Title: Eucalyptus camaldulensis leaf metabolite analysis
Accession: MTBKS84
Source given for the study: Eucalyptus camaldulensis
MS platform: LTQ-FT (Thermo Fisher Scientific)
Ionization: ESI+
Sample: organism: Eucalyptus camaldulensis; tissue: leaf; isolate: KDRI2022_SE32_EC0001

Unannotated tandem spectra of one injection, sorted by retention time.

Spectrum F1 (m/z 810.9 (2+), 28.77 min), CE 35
308.3=2.59%
665.8=10.58%
666.6=6.34%
680.1=53.81%
681.0=4.69%
722.3=7.79%
723.2=7.36%
727.7=5.73%
736.6=100.00%
737.5=8.83%
787.9=12.50%
788.6=8.74%
793.3=7.35%
794.1=2.70%
802.1=2.62%
994.4=4.14%
1065.5=8.97%
1066.5=3.49%
1164.5=16.80%
1165.6=10.19%
1221.6=7.15%
1222.6=4.31%

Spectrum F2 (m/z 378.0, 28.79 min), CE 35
310.0=100.00%

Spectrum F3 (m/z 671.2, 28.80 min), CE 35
205.0=22.71%
339.2=54.49%
347.2=10.29%
354.6=10.90%
355.2=36.21%
357.0=11.09%
369.3=14.97%
401.2=56.69%
465.2=11.11%
474.3=89.21%
475.3=18.48%
483.0=41.82%
489.2=100.00%
500.7=26.42%
504.5=11.88%
509.2=45.63%
611.3=10.38%
623.4=13.84%
625.2=22.79%
639.4=12.78%
646.7=11.11%
653.2=85.50%

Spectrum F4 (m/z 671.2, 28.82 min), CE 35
205.1=13.06%
339.1=36.30%
355.2=28.64%
401.3=44.17%
465.2=8.15%
474.1=59.23%
475.1=25.54%
483.0=40.50%
489.3=100.00%
490.5=11.59%
498.0=7.51%
500.8=22.33%
509.2=35.57%
518.4=8.04%
583.3=12.18%
590.0=15.94%
621.2=7.94%
623.3=8.58%
625.1=22.27%
627.4=24.35%
635.1=10.68%
653.3=48.02%

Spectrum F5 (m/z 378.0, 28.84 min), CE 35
310.0=100.00%

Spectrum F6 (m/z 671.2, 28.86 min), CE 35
205.1=12.12%
339.2=12.77%
351.1=11.24%
355.1=16.94%
401.2=82.32%
459.3=11.76%
474.1=64.16%
475.2=13.05%
483.0=63.18%
489.2=100.00%
491.1=9.80%
500.6=36.74%
505.0=11.27%
509.2=43.19%
518.8=12.85%
549.3=9.80%
598.2=9.78%
625.1=18.47%
627.6=18.13%
641.4=10.62%
653.1=93.70%
661.9=11.41%

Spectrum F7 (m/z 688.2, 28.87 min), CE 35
205.1=48.24%
356.1=13.98%
415.2=43.97%
429.2=54.59%
445.1=28.66%
446.9=19.13%
490.1=19.57%
492.3=21.08%
493.3=30.57%
494.4=14.83%
505.7=13.27%
525.1=29.52%
526.2=100.00%
527.3=13.17%
567.0=20.50%
599.3=27.08%
623.3=15.97%
640.6=13.51%
641.2=34.79%
659.3=27.86%
670.3=58.15%
671.3=25.73%

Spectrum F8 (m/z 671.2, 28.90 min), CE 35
205.0=15.12%
339.0=9.14%
355.3=7.14%
357.1=8.50%
401.1=47.63%
474.2=55.32%
475.2=23.28%
483.0=25.63%
489.2=100.00%
490.3=7.20%
500.8=24.91%
509.2=19.08%
518.8=7.75%
520.0=6.85%
533.2=8.61%
581.3=8.23%
583.6=6.76%
623.3=21.31%
625.0=13.67%
627.6=15.49%
639.3=8.33%
653.2=60.79%

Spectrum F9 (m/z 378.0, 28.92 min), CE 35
310.0=100.00%

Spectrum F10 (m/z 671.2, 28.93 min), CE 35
205.1=6.05%
338.9=8.45%
355.2=5.91%
357.0=5.40%
369.2=5.00%
401.2=29.27%
430.9=5.36%
474.2=46.88%
475.1=11.29%
482.9=22.63%
489.2=100.00%
500.6=11.39%
501.9=5.61%
509.0=16.21%
583.2=6.56%
595.2=7.57%
623.2=8.20%
625.1=15.10%
627.4=10.89%
635.5=5.86%
641.4=6.66%
653.2=45.04%

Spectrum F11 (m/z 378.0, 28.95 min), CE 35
310.0=100.00%

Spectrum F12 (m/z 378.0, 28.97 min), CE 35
310.0=100.00%
